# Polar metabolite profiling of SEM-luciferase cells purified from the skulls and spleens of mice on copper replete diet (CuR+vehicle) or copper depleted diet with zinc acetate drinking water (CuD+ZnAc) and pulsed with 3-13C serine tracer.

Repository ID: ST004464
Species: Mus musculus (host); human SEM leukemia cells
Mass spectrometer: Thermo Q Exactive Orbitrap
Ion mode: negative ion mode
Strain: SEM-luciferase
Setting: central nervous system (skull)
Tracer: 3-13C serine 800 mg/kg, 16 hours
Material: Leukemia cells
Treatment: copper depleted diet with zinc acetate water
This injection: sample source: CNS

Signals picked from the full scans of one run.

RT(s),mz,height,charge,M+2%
795,177.029,4.1e5,-,-
795,72.993,3.7e5,-,-
795,125.901,2.6e5,-,-
795,370.957,1.7e5,-,-
795,292.979,1.3e5,-,-
796,115.004,1.8e6,-,-
796,295.886,6.8e5,-,-
796,179.036,1.6e5,-,-
797,367.053,5.5e5,-,-
797,365.038,1.7e5,-,-
798,233.945,1.2e5,-,-
800,231.948,3.1e5,-,-
801,158.935,1.2e5,-,-
801,122.968,1.2e5,-,-
802,297.884,5.7e5,-,-
802,226.997,3.1e5,-,-
803,125.901,3.0e5,-,-
803,127.898,1.4e5,-,-
803,236.006,1.2e5,-,-
804,197.997,2.4e5,-,-
804,162.961,1.5e5,-,-
805,254.016,4.4e5,-,-
805,319.032,3.2e5,-,-
805,175.032,1.4e5,-,-
805,258.922,1.3e5,-,-
805,219.052,1.1e5,-,-
805,546.977,1.1e5,-,-
807,101.025,3.8e6,-,-
807,112.988,6.3e5,-,-
807,175.018,2.0e5,-,-
807,205.036,1.7e5,-,-
807,154.004,1.4e5,-,-
807,207.024,1.1e5,-,-
808,125.900,2.4e5,-,-
809,373.043,2.5e5,-,-
810,337.043,1.6e6,1,-
810,419.048,4.8e5,1,-
810,427.055,2.8e5,-,-
810,203.020,1.6e5,-,-
810,383.048,1.5e5,-,-
810,239.020,1.4e5,-,-
811,96.985,1.2e5,-,-
811,215.020,1.2e5,-,-
811,163.077,1.1e5,-,-
812,323.147,1.4e5,-,-
812,516.949,1.4e5,-,-
812,461.059,1.3e5,-,-
812,346.059,1.2e5,-,-
814,320.048,3.7e5,-,-
814,502.015,2.5e5,-,-
814,198.041,1.4e5,-,-
814,761.090,1.1e5,-,-
815,418.031,1.1e6,1,-
815,641.136,9.9e5,1,-
815,128.528,8.7e5,-,-
815,440.011,3.4e5,-,-
815,197.978,2.4e5,-,-
815,258.063,2.3e5,-,-
815,715.946,2.0e5,-,-
815,328.049,1.6e5,-,-
815,686.103,1.5e5,-,-
815,150.523,1.4e5,-,-
815,74.007,1.1e5,-,-
816,342.046,3.8e6,1,-
816,110.025,3.6e6,1,-
816,111.009,3.4e6,-,-
816,146.046,1.9e6,1,5
816,145.099,1.7e6,-,-
816,172.062,1.5e6,1,-
816,663.118,1.5e6,1,9
816,275.042,1.1e6,1,-
816,155.000,9.2e5,-,-
816,284.042,8.8e5,1,-
816,196.062,6.9e5,-,-
816,424.038,6.6e5,1,-
816,364.028,5.2e5,-,-
816,257.031,4.2e5,-,-
816,137.533,4.2e5,-,-
816,358.020,3.9e5,-,-
816,245.031,2.8e5,-,-
816,397.965,2.3e5,-,-
816,533.079,2.1e5,-,-
816,80.017,2.1e5,-,-
816,209.010,1.9e5,-,-
816,707.082,1.8e5,-,-
816,504.082,1.8e5,-,-
816,213.065,1.7e5,-,-
816,380.031,1.6e5,-,-
816,329.994,1.5e5,-,-
816,433.064,1.5e5,-,-
816,362.032,1.3e5,-,-
816,214.072,1.3e5,-,-
816,167.035,1.3e5,-,-
817,479.070,2.8e5,-,-
817,321.048,2.5e5,-,-
817,135.971,2.1e5,-,-
817,423.041,1.9e5,-,-
817,213.041,1.2e5,-,-
818,685.101,4.7e5,-,-
818,319.912,1.4e5,-,-
